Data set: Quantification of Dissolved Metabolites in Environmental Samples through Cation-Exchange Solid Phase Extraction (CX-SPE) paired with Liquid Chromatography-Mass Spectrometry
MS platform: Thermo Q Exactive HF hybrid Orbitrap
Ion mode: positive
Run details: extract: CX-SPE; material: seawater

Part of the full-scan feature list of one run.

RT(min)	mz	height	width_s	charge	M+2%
4.90	452.321	1.9e4	6	-	-
4.90	536.165	1.9e4	7	-	-
4.90	170.097	1.4e4	7	-	-
4.92	412.992	2.7e4	20	-	-
4.93	139.098	2.6e4	113	-	-
4.93	212.901	2.3e4	75	-	-
4.93	101.108	2.3e4	36	-	-
4.93	384.978	2.1e4	10	-	-
4.93	286.201	2.0e4	16	-	-
4.93	381.238	1.9e4	9	-	-
4.93	141.102	1.7e4	15	-	-
4.95	226.108	2.9e4	139	-	-
4.95	141.113	2.0e4	20	-	-
4.95	163.087	1.8e4	12	-	-
4.96	484.177	7.7e4	24	-	-
4.96	320.058	3.1e4	13	-	-
4.96	399.347	2.6e4	27	-	-
4.96	113.060	2.3e4	76	-	-
4.96	316.175	2.1e4	20	-	-
4.96	207.124	2.1e4	51	-	-
4.96	620.943	1.9e4	15	-	-
4.96	382.201	1.8e4	18	-	-
4.96	439.211	1.7e4	9	-	-
4.96	401.207	1.5e4	5	-	-
4.98	680.994	4.5e4	11	-	-
4.98	272.092	3.5e4	22	-	-
4.98	181.112	2.4e4	13	-	-
4.98	209.013	2.0e4	5	-	-
4.98	370.234	2.0e4	7	-	-
4.98	202.108	1.8e4	13	-	-
4.98	127.062	1.5e4	6	-	-
4.99	150.128	5.0e4	7	-	-
4.99	442.274	5.0e4	69	-	-
4.99	489.010	4.0e4	15	-	-
4.99	136.971	2.2e4	82	-	-
4.99	67.030	2.1e4	12	-	-
4.99	297.192	2.0e4	23	-	-
4.99	138.969	1.9e4	25	-	-
4.99	406.189	1.7e4	5	-	-
4.99	193.159	1.6e4	15	-	-
4.99	334.310	1.4e4	8	-	-
5.01	424.599	3.0e4	10	-	-
5.01	484.058	3.0e4	71	-	-
5.01	123.941	2.4e4	13	-	-
5.01	150.112	2.1e4	13	-	-
5.01	358.234	2.1e4	21	-	-
5.01	166.080	2.0e4	13	-	-
5.01	397.398	1.7e4	12	-	-
5.03	246.134	2.7e4	23	-	-
5.03	258.243	2.2e4	40	-	-
5.03	227.183	2.1e4	26	-	-
5.03	244.118	2.0e4	28	-	-
5.03	493.327	1.9e4	16	-	-
5.03	572.631	1.8e4	7	-	-
5.03	86.097	1.5e4	16	-	-
5.03	352.321	1.5e4	14	-	-
5.04	615.120	7.0e4	14	-	-
5.04	148.993	3.4e4	14	-	-
5.04	323.175	2.7e4	9	-	-
5.04	217.107	2.0e4	32	-	-
5.04	252.138	1.9e4	13	-	-
5.04	436.342	1.9e4	16	-	-
5.04	329.171	1.8e4	14	-	-
5.04	61.061	1.6e4	7	-	-
5.06	192.945	4.8e4	15	-	-
5.06	244.133	4.6e4	152	-	-
5.06	487.654	3.8e4	18	-	-
5.06	277.922	3.2e4	9	-	-
5.06	335.029	2.9e4	17	-	-
5.06	164.107	2.7e4	40	-	-
5.06	700.097	2.7e4	12	-	-
5.06	382.109	2.6e4	12	-	-
5.06	235.913	2.3e4	15	-	-
5.06	281.150	2.3e4	32	-	-
5.06	182.118	2.3e4	6	-	-
5.06	388.197	2.1e4	5	-	-
5.06	194.129	2.0e4	68	-	-
5.06	105.034	1.9e4	8	-	-
5.07	292.014	5.9e4	218	-	-
5.07	590.064	3.5e4	20	-	-
5.07	226.053	3.1e4	5	-	-
5.09	255.207	2.0e4	20	-	-
5.09	225.123	1.8e4	20	-	-
5.09	261.160	1.5e4	9	-	-
5.10	227.250	2.8e4	35	-	-
5.12	540.535	2.9e4	67	-	-
5.12	189.020	2.0e4	14	-	-
5.12	177.113	1.9e4	7	-	-
5.12	153.066	1.9e4	5	-	-
5.12	94.053	1.7e4	22	-	-
5.13	663.454	2.1e4	38	-	-
5.13	388.254	1.9e4	10	-	-
5.13	150.091	1.8e4	18	-	-
5.15	189.066	5.9e4	23	-	-
5.15	97.042	4.6e4	15	-	-
5.15	251.985	2.2e4	29	-	-
5.15	154.086	1.7e4	11	-	-
5.15	137.082	1.5e4	8	-	-
5.15	328.202	1.5e4	10	-	-
5.16	181.102	6.0e4	14	-	-
